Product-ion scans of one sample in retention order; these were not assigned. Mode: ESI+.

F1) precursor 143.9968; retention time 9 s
m/z 56.9652 : 0.03, 78.9972 : 0.03, 79.0180 : 0.10, 84.9598 : 1.00, 88.0231 : 0.06, 97.0076 : 0.10, 102.0128 : 0.03, 102.9702 : 0.21, 120.0235 : 0.32, 120.9807 : 0.07, 121.9661 : 0.06, 122.0192 : 0.60, 125.9862 : 0.02, 143.9971 : 0.02

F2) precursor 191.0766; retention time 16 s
m/z 62.9821 : 0.08, 128.0193 : 0.03, 167.9774 : 0.01, 173.0297 : 0.24, 174.0140 : 0.04, 174.9976 : 0.02, 191.0764 : 1.00

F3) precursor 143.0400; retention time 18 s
m/z 56.9653 : 0.03, 72.9374 : 0.03, 78.9972 : 0.04, 79.0180 : 0.19, 84.9598 : 0.87, 88.0232 : 0.10, 97.0076 : 0.18, 102.0130 : 0.07, 102.9702 : 0.18, 113.9636 : 0.03, 118.9680 : 0.02, 120.0236 : 1.00, 120.9807 : 0.06, 143.0395 : 0.03

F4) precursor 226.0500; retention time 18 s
m/z 84.9597 : 0.26, 90.9765 : 0.13, 124.0068 : 0.09, 140.0020 : 0.13, 142.0175 : 0.75, 157.0291 : 0.10, 158.0127 : 0.27, 160.0280 : 0.76, 203.0339 : 1.00, 203.9386 : 0.32, 204.0179 : 0.61, 208.9434 : 0.14, 221.0450 : 0.43, 222.0288 : 0.30

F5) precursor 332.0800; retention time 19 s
m/z 80.0276 : 0.06, 142.0176 : 0.33, 160.0285 : 0.28, 186.0065 : 0.09, 203.0336 : 1.00, 204.0178 : 0.50, 221.0441 : 0.41, 222.0287 : 0.31, 246.7951 : 0.07, 304.9966 : 0.07, 314.0656 : 0.25, 315.0506 : 0.11

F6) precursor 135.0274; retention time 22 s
m/z 63.0068 : 0.01, 70.9421 : 0.01, 76.9332 : 0.04, 84.9597 : 0.07, 89.0221 : 0.02, 91.0543 : 0.04, 97.0076 : 0.09, 99.0032 : 0.10, 104.0085 : 0.03, 111.0229 : 0.03, 111.9683 : 0.01, 113.0188 : 0.39, 117.9594 : 0.03, 122.0191 : 1.00

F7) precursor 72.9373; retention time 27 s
m/z 53.0392 : 0.01, 55.0547 : 0.68, 55.9348 : 0.12, 56.0499 : 0.02, 56.0579 : 0.02, 57.0577 : 0.15, 60.9580 : 0.01, 64.9062 : 0.01, 72.9373 : 1.00

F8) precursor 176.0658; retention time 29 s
m/z 55.9348 : 0.39, 88.9683 : 0.27, 97.0075 : 0.26, 106.9918 : 0.27, 125.0023 : 1.00, 125.9608 : 0.30, 128.9507 : 0.86, 130.9816 : 0.19, 135.9451 : 0.37, 146.9610 : 0.93, 153.9560 : 0.44, 153.9974 : 0.09, 158.0028 : 0.21, 176.0657 : 0.47

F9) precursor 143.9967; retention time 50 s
m/z 56.9652 : 0.03, 70.0128 : 0.03, 78.9972 : 0.02, 79.0180 : 0.13, 84.9597 : 1.00, 88.0231 : 0.07, 97.0075 : 0.11, 102.0128 : 0.02, 102.9701 : 0.20, 120.0235 : 0.32, 120.9807 : 0.08, 121.9660 : 0.05, 122.0191 : 0.57, 125.9863 : 0.02

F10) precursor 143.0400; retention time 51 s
m/z 56.9652 : 0.03, 72.9372 : 0.05, 78.9971 : 0.04, 79.0179 : 0.14, 84.9597 : 1.00, 88.0231 : 0.09, 90.9474 : 0.02, 97.0075 : 0.19, 102.0128 : 0.08, 102.9701 : 0.21, 113.9636 : 0.04, 120.0235 : 0.97, 120.9806 : 0.08, 143.0390 : 0.03

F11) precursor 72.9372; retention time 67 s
m/z 53.0389 : 0.01, 55.0183 : 0.02, 55.0546 : 0.89, 55.9348 : 0.17, 56.0499 : 0.02, 56.0579 : 0.07, 57.0577 : 0.21, 58.0609 : 0.01, 61.0109 : 0.01, 62.9900 : 0.02, 69.0151 : 0.01, 72.9373 : 1.00

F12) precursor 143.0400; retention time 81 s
m/z 56.9651 : 0.02, 72.9373 : 0.06, 78.9971 : 0.04, 79.0180 : 0.10, 84.9597 : 1.00, 88.0230 : 0.07, 90.9475 : 0.02, 97.0075 : 0.18, 102.0128 : 0.08, 102.9701 : 0.20, 113.9635 : 0.05, 120.0234 : 1.00, 120.9806 : 0.08, 143.0395 : 0.03

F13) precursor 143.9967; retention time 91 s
m/z 56.9652 : 0.03, 78.9972 : 0.02, 79.0180 : 0.15, 84.9597 : 1.00, 88.0231 : 0.08, 97.0075 : 0.10, 102.0129 : 0.02, 102.9701 : 0.21, 120.0235 : 0.34, 120.9807 : 0.07, 121.9659 : 0.05, 122.0191 : 0.65, 125.9858 : 0.02, 143.9964 : 0.02

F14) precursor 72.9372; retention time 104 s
m/z 53.0390 : 0.05, 55.0547 : 0.87, 55.9348 : 0.16, 56.0499 : 0.03, 56.0580 : 0.03, 57.0577 : 0.21, 58.6320 : 0.01, 61.0108 : 0.02, 62.9900 : 0.01, 67.3787 : 0.01, 72.9373 : 1.00

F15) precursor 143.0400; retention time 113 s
m/z 56.9653 : 0.04, 70.0128 : 0.06, 72.9373 : 0.07, 78.9971 : 0.04, 79.0179 : 0.38, 84.9597 : 1.00, 88.0231 : 0.21, 97.0075 : 0.18, 102.0128 : 0.07, 102.9701 : 0.22, 113.9635 : 0.06, 120.0234 : 0.92, 120.9807 : 0.09, 143.0390 : 0.03

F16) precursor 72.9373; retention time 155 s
m/z 53.0391 : 0.02, 55.0547 : 1.00, 55.3919 : 0.01, 55.9349 : 0.12, 56.0499 : 0.01, 56.0580 : 0.06, 57.0577 : 0.26, 59.1229 : 0.01, 61.0108 : 0.05, 62.9901 : 0.04, 72.9373 : 0.81

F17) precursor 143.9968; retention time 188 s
m/z 56.9652 : 0.03, 78.9971 : 0.03, 79.0180 : 0.11, 84.9597 : 1.00, 88.0231 : 0.06, 97.0075 : 0.14, 102.0131 : 0.03, 102.9702 : 0.20, 120.0235 : 0.44, 120.9807 : 0.07, 121.9661 : 0.08, 122.0191 : 0.79, 125.9860 : 0.02, 143.9968 : 0.02

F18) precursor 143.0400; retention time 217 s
m/z 56.9652 : 0.07, 60.9581 : 0.03, 70.0128 : 0.12, 78.9971 : 0.05, 79.0180 : 0.82, 84.9597 : 0.76, 88.0231 : 0.44, 97.0075 : 0.19, 97.0283 : 0.02, 102.0129 : 0.09, 102.9702 : 0.15, 120.0235 : 1.00, 120.9807 : 0.05, 143.0394 : 0.04

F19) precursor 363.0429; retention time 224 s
m/z 84.9599 : 0.06, 180.0438 : 0.05, 198.0534 : 0.04, 208.0395 : 0.19, 226.0502 : 0.05, 250.9374 : 0.04, 275.3279 : 0.04, 317.0381 : 0.07, 323.0538 : 0.12, 335.0475 : 0.32, 353.0588 : 1.00, 353.1009 : 0.05, 354.0606 : 0.04, 363.0422 : 0.51

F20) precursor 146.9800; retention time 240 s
m/z 64.9276 : 0.14, 88.9526 : 0.13, 88.9682 : 0.04, 97.0075 : 0.23, 105.9539 : 0.07, 120.0238 : 0.08, 122.0190 : 0.29, 123.0228 : 0.19, 123.9642 : 0.85, 124.0147 : 1.00, 128.9508 : 0.13, 130.0077 : 0.04, 142.0252 : 0.14, 146.9802 : 0.08

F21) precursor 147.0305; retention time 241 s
m/z 64.9275 : 0.11, 64.9551 : 0.03, 88.9526 : 0.13, 97.0075 : 0.27, 105.9539 : 0.07, 120.0234 : 0.08, 122.0189 : 0.26, 123.0228 : 0.12, 123.9643 : 0.68, 124.0147 : 1.00, 128.9509 : 0.13, 130.0076 : 0.08, 142.0252 : 0.11, 147.0310 : 0.07

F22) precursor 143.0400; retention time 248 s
m/z 56.9652 : 0.08, 60.9580 : 0.04, 70.0128 : 0.16, 78.9971 : 0.03, 79.0179 : 1.00, 84.9597 : 0.48, 88.0231 : 0.53, 97.0075 : 0.16, 97.0283 : 0.02, 102.0129 : 0.06, 102.9701 : 0.10, 120.0234 : 0.81, 120.9805 : 0.04, 143.0394 : 0.03

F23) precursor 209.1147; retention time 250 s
m/z 84.9597 : 1.00, 85.9630 : 0.10, 86.9557 : 0.06, 102.9702 : 0.17, 120.9808 : 0.07, 125.9860 : 0.13, 126.9894 : 0.05, 143.9966 : 0.28, 145.0002 : 0.10, 149.0593 : 0.03, 162.0071 : 0.03, 167.0125 : 0.03, 186.9647 : 0.04, 209.1146 : 0.58

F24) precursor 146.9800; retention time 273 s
m/z 64.9277 : 0.12, 64.9551 : 0.08, 83.0129 : 0.03, 88.9527 : 0.07, 97.0075 : 0.13, 105.9534 : 0.06, 120.0234 : 0.03, 122.0192 : 0.31, 123.0229 : 0.14, 123.9644 : 0.82, 124.0149 : 1.00, 128.9505 : 0.08, 142.0256 : 0.13, 146.9801 : 0.08

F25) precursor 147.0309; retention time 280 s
m/z 64.9276 : 0.11, 64.9550 : 0.04, 88.9525 : 0.09, 97.0077 : 0.18, 105.9539 : 0.09, 120.0237 : 0.03, 122.0192 : 0.18, 123.0227 : 0.10, 123.9643 : 0.77, 124.0148 : 1.00, 128.9503 : 0.06, 130.0079 : 0.04, 142.0255 : 0.11, 147.0308 : 0.11

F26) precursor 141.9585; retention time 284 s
m/z 56.9652 : 0.11, 58.9612 : 0.05, 60.0448 : 0.04, 60.9581 : 0.10, 70.0128 : 0.17, 72.9374 : 0.04, 79.0180 : 1.00, 88.0232 : 0.62, 97.0076 : 0.12, 100.0242 : 0.06, 102.0131 : 0.06, 113.9637 : 0.05, 118.9680 : 0.08, 120.0236 : 0.73

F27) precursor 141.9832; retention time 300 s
m/z 56.9653 : 0.13, 60.9581 : 0.05, 70.0128 : 0.17, 78.9972 : 0.03, 79.0180 : 0.94, 84.9598 : 0.47, 88.0232 : 0.51, 97.0076 : 0.14, 102.9702 : 0.09, 104.0085 : 0.03, 120.0235 : 0.35, 120.9809 : 0.03, 121.9661 : 0.17, 122.0192 : 1.00

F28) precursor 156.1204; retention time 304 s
m/z 56.9652 : 0.26, 72.9373 : 0.07, 74.0965 : 0.05, 74.9378 : 0.12, 77.0419 : 0.10, 87.0624 : 0.05, 93.0367 : 0.06, 97.9914 : 0.08, 105.0730 : 1.00, 113.9636 : 0.08, 114.9654 : 0.06, 115.9640 : 0.42, 133.1042 : 0.24, 133.9746 : 0.14

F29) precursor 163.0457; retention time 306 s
m/z 80.9451 : 0.02, 82.0139 : 0.17, 84.9597 : 0.05, 100.0243 : 1.00, 116.9660 : 0.14, 118.0349 : 0.35, 121.0651 : 0.02, 121.9571 : 0.02, 123.0401 : 0.10, 138.0341 : 0.02, 139.9820 : 0.34, 140.0298 : 0.46, 140.9720 : 0.04, 163.0457 : 0.29

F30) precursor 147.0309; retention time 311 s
m/z 64.9276 : 0.16, 64.9549 : 0.06, 88.9526 : 0.06, 97.0075 : 0.12, 105.9538 : 0.11, 120.0239 : 0.02, 122.0190 : 0.18, 123.0228 : 0.08, 123.9643 : 1.00, 124.0148 : 0.98, 128.9503 : 0.05, 130.0077 : 0.02, 142.0256 : 0.12, 147.0306 : 0.09

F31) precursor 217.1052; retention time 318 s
m/z 98.8730 : 0.07, 153.9368 : 0.14, 176.9716 : 0.39, 217.1043 : 1.00

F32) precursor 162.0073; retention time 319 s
m/z 80.9451 : 0.07, 82.0139 : 0.15, 84.9598 : 0.05, 100.0243 : 1.00, 116.9659 : 0.12, 117.0699 : 0.08, 118.0348 : 0.35, 121.0649 : 0.03, 122.0713 : 0.02, 123.0399 : 0.09, 139.9819 : 0.30, 140.0296 : 0.50, 141.0509 : 0.03, 145.0648 : 0.14

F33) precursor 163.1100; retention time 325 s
m/z 80.9451 : 0.04, 82.0139 : 0.18, 100.0243 : 1.00, 105.0335 : 0.06, 116.9659 : 0.07, 118.0349 : 0.35, 121.0645 : 0.03, 123.0401 : 0.09, 123.0800 : 0.06, 139.9821 : 0.17, 140.0297 : 0.29, 140.9721 : 0.03, 141.0507 : 0.04, 163.1116 : 0.25

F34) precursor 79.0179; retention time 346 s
m/z 52.0187 : 0.01, 53.0026 : 0.01, 56.9652 : 0.14, 60.0446 : 0.01, 61.0110 : 0.23, 62.0189 : 0.05, 62.9902 : 0.03, 63.9981 : 0.64, 67.5103 : 0.03, 69.9871 : 0.01, 79.0213 : 1.00

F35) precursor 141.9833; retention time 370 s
m/z 56.9652 : 0.10, 59.9307 : 0.01, 60.9581 : 0.02, 61.0076 : 0.01, 70.0128 : 0.19, 72.9374 : 0.01, 79.0180 : 1.00, 88.0231 : 0.50, 97.0078 : 0.01, 97.0285 : 0.02, 102.0337 : 0.02, 113.9636 : 0.01, 118.9673 : 0.07, 120.0235 : 0.05

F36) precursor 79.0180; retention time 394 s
m/z 52.0188 : 0.01, 53.0027 : 0.01, 56.9653 : 0.02, 61.0110 : 0.23, 62.0189 : 0.05, 62.9904 : 0.01, 63.9981 : 0.70, 79.0213 : 1.00

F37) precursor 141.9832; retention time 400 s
m/z 56.9652 : 0.09, 59.9306 : 0.01, 60.9580 : 0.02, 61.0075 : 0.01, 70.0128 : 0.19, 79.0179 : 1.00, 88.0231 : 0.46, 97.0283 : 0.02, 102.0337 : 0.02, 111.0389 : 0.01, 118.9672 : 0.07, 120.0234 : 0.02

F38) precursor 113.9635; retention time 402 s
m/z 59.0607 : 0.03, 62.0241 : 0.04, 71.0293 : 1.00, 71.9520 : 0.02, 72.9373 : 0.25, 80.0344 : 0.24, 83.0380 : 0.02, 90.9476 : 0.10, 91.0009 : 0.03, 94.0449 : 0.03, 96.0806 : 0.01, 100.0243 : 0.06, 108.9582 : 0.01, 113.9636 : 0.05

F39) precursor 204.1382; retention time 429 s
m/z 72.9372 : 0.03, 90.9476 : 0.01, 112.9668 : 0.01, 113.9636 : 0.47, 121.9567 : 0.01, 122.0709 : 0.01, 131.9741 : 0.23, 139.9814 : 0.02, 154.9901 : 0.09, 163.0507 : 0.01, 163.0973 : 0.02, 187.0978 : 0.02, 189.1142 : 0.04, 204.1382 : 1.00

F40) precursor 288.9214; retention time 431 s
m/z 84.9596 : 0.04, 90.9766 : 1.00, 106.0861 : 0.03, 142.0351 : 0.03, 143.1169 : 0.03, 159.0340 : 0.03, 220.9336 : 0.22, 224.8963 : 0.07, 242.9065 : 0.13

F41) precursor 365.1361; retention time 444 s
m/z 90.9763 : 0.03, 206.9292 : 0.16, 224.9398 : 0.16, 282.9062 : 0.03, 283.0193 : 0.03, 365.1357 : 1.00

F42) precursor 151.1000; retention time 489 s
m/z 78.9988 : 0.08, 87.0040 : 0.08, 88.0042 : 1.00, 97.0094 : 0.56, 109.0759 : 0.04, 110.0711 : 0.07, 111.0201 : 0.47, 113.9638 : 0.04, 115.9639 : 0.24, 116.9717 : 0.03, 133.9744 : 0.14, 134.0709 : 0.04, 138.9798 : 0.11, 151.0975 : 0.06

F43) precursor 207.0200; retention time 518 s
m/z 84.9459 : 0.01, 84.9598 : 0.05, 115.9641 : 1.00, 116.9726 : 0.04, 133.9746 : 0.33, 138.9800 : 0.01, 142.9749 : 0.01, 143.9969 : 0.02, 156.9907 : 0.10, 165.1136 : 0.02, 165.9910 : 0.08, 184.0015 : 0.13, 207.0176 : 0.02

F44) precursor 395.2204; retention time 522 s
m/z 115.9642 : 0.25, 116.9718 : 0.47, 116.9847 : 0.21, 131.0001 : 0.23, 145.0159 : 0.12, 158.9951 : 0.39, 170.9951 : 0.13, 173.0117 : 0.42, 174.9902 : 0.52, 177.0058 : 0.30, 181.0525 : 0.21, 189.0054 : 0.72, 331.1777 : 1.00, 349.1884 : 0.45

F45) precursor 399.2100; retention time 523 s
m/z 57.0703 : 0.44, 74.9378 : 0.07, 115.9641 : 0.84, 117.9595 : 1.00, 133.9744 : 0.22, 135.9700 : 0.23, 199.0740 : 0.07, 214.1607 : 0.06, 258.8848 : 0.07, 307.0164 : 0.08, 334.8248 : 0.11, 335.8206 : 0.41, 353.8350 : 0.10, 399.2108 : 0.65

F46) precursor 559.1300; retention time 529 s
m/z 72.1024 : 0.02, 80.0117 : 0.02, 80.9480 : 0.04, 90.9763 : 0.02, 223.2091 : 0.02, 286.1670 : 0.02, 374.0424 : 0.02, 411.1953 : 0.02, 559.1307 : 1.00

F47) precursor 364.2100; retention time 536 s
m/z 57.0703 : 0.05, 80.9480 : 0.05, 184.8884 : 0.03, 251.0807 : 0.05, 252.0905 : 0.04, 253.0971 : 0.05, 265.0967 : 1.00, 265.1243 : 0.04, 266.1018 : 0.07, 268.9372 : 0.02

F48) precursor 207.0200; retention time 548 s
m/z 74.9374 : 0.01, 84.9457 : 0.01, 115.9640 : 1.00, 116.9725 : 0.04, 133.9745 : 0.36, 138.9799 : 0.02, 142.9747 : 0.01, 156.9906 : 0.11, 165.1135 : 0.02, 165.9909 : 0.08, 184.0014 : 0.13, 207.0173 : 0.02

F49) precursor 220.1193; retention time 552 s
m/z 72.9374 : 0.07, 90.9478 : 0.03, 113.9634 : 0.21, 131.9737 : 0.06, 137.9222 : 0.18, 138.9588 : 0.32, 155.9333 : 0.47, 155.9749 : 0.12, 156.9694 : 1.00, 162.1024 : 0.04, 174.9801 : 0.04, 178.0973 : 0.06, 178.9489 : 0.09, 179.9854 : 0.15

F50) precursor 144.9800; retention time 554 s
m/z 62.9294 : 0.18, 103.9554 : 0.11, 120.9648 : 0.02, 121.9660 : 1.00, 144.9820 : 0.13

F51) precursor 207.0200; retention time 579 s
m/z 84.9458 : 0.01, 115.9640 : 1.00, 116.9726 : 0.03, 125.9723 : 0.01, 133.9745 : 0.34, 138.9801 : 0.02, 142.9748 : 0.01, 148.0866 : 0.01, 156.9906 : 0.11, 165.1135 : 0.04, 165.9909 : 0.07, 166.0973 : 0.01, 184.0014 : 0.12, 207.0176 : 0.02

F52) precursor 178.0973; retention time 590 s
m/z 57.9352 : 0.04, 98.9611 : 0.07, 116.9718 : 1.00, 139.9878 : 0.46, 148.9617 : 0.14, 171.9776 : 0.06

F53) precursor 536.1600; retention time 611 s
m/z 73.0470 : 0.11, 91.0572 : 0.21, 149.0447 : 0.18, 167.0552 : 0.45, 223.0632 : 0.06, 225.0425 : 0.06, 239.0946 : 0.10, 281.0499 : 0.10, 283.0298 : 0.05, 299.0609 : 1.00, 300.0617 : 0.14, 344.9756 : 0.12, 359.0283 : 0.07, 415.0364 : 0.09

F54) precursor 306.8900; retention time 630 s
m/z 62.9822 : 0.03, 69.0702 : 0.04, 83.0856 : 0.05, 90.9766 : 1.00, 97.1018 : 0.03, 110.1086 : 0.03, 167.9933 : 0.29, 170.0299 : 0.21, 249.1546 : 0.03

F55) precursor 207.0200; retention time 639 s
m/z 83.0604 : 0.01, 115.9640 : 1.00, 116.9725 : 0.04, 124.0869 : 0.02, 133.9745 : 0.34, 138.9802 : 0.02, 142.9751 : 0.01, 148.0867 : 0.01, 156.9906 : 0.11, 165.1132 : 0.06, 165.9908 : 0.07, 166.0975 : 0.02, 184.0013 : 0.13, 207.0173 : 0.02

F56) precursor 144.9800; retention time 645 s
m/z 62.9294 : 0.17, 103.9554 : 0.13, 120.9647 : 0.01, 121.9660 : 1.00, 122.9703 : 0.01, 144.9819 : 0.13

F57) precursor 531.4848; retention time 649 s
m/z 64.9775 : 0.03, 86.9996 : 0.04, 90.9766 : 0.28, 102.9238 : 0.04, 143.8946 : 0.04, 143.9068 : 0.05, 158.9646 : 0.05, 226.9510 : 0.05, 531.4855 : 1.00

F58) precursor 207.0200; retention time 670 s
m/z 84.9456 : 0.01, 115.9639 : 1.00, 116.9725 : 0.04, 124.0864 : 0.01, 133.9745 : 0.34, 138.9802 : 0.02, 142.9750 : 0.01, 148.0861 : 0.02, 156.9905 : 0.12, 165.1135 : 0.04, 165.9908 : 0.07, 166.0969 : 0.01, 184.0013 : 0.14, 207.0175 : 0.02

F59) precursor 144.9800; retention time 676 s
m/z 62.9294 : 0.17, 103.9554 : 0.11, 121.9660 : 1.00, 122.9703 : 0.01, 144.9819 : 0.12

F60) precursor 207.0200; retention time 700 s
m/z 84.9457 : 0.01, 102.9563 : 0.01, 115.9640 : 1.00, 116.9726 : 0.04, 133.9746 : 0.38, 138.9799 : 0.02, 142.9747 : 0.01, 148.0869 : 0.01, 156.9907 : 0.12, 165.1135 : 0.04, 165.9910 : 0.08, 166.0974 : 0.01, 184.0015 : 0.13, 207.0175 : 0.03

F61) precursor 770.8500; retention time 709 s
m/z 90.9766 : 0.46, 158.9640 : 0.49, 226.9514 : 1.00, 227.9548 : 0.01, 240.9195 : 0.01, 294.9376 : 0.04, 314.2072 : 0.01, 340.2924 : 0.01, 362.9261 : 0.16, 430.9131 : 0.03, 619.7788 : 0.01

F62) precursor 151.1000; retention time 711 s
m/z 78.9988 : 0.07, 87.0040 : 0.05, 88.0042 : 1.00, 97.0094 : 0.24, 110.0711 : 0.03, 111.0200 : 0.48, 113.9635 : 0.02, 115.9639 : 0.24, 116.9717 : 0.03, 124.0867 : 0.02, 133.9744 : 0.13, 134.0708 : 0.03, 138.9798 : 0.10, 151.0976 : 0.03

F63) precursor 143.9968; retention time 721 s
m/z 56.9652 : 0.12, 60.9581 : 0.02, 62.9294 : 0.02, 70.0128 : 0.23, 79.0180 : 1.00, 81.0143 : 0.02, 84.9597 : 0.11, 88.0231 : 0.35, 91.0277 : 0.02, 97.0075 : 0.02, 102.0337 : 0.02, 120.0235 : 0.05, 121.9660 : 0.14, 122.0191 : 0.20

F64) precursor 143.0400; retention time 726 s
m/z 56.9652 : 0.09, 60.9580 : 0.03, 61.0076 : 0.02, 70.0128 : 0.24, 79.0180 : 1.00, 84.9597 : 0.08, 88.0231 : 0.37, 91.0278 : 0.01, 97.0076 : 0.04, 102.0129 : 0.02, 102.0337 : 0.02, 102.9701 : 0.02, 120.0235 : 0.22, 143.0394 : 0.01

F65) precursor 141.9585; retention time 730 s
m/z 56.9652 : 0.08, 60.9580 : 0.05, 70.0128 : 0.17, 70.9580 : 0.04, 72.9373 : 0.08, 78.9971 : 0.04, 79.0180 : 1.00, 88.0231 : 0.51, 90.9476 : 0.04, 97.0075 : 0.15, 102.0128 : 0.06, 113.9635 : 0.07, 118.9674 : 0.19, 120.0234 : 0.83

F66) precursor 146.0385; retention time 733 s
m/z 64.9275 : 0.08, 71.9294 : 0.18, 72.9373 : 0.11, 88.9525 : 0.10, 89.9398 : 0.59, 97.0075 : 0.29, 107.9503 : 0.80, 120.0236 : 0.13, 123.9643 : 0.41, 124.0147 : 0.29, 125.9608 : 0.85, 128.9507 : 0.18, 130.0078 : 0.09, 130.9662 : 1.00

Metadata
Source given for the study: food fermentation metagenome
Mass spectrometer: Q Exactive
Preparation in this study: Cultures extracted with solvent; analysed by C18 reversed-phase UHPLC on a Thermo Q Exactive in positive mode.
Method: C18 RP-UHPLC positive, Q Exactive
Project: cheese cultures - Jan 2018
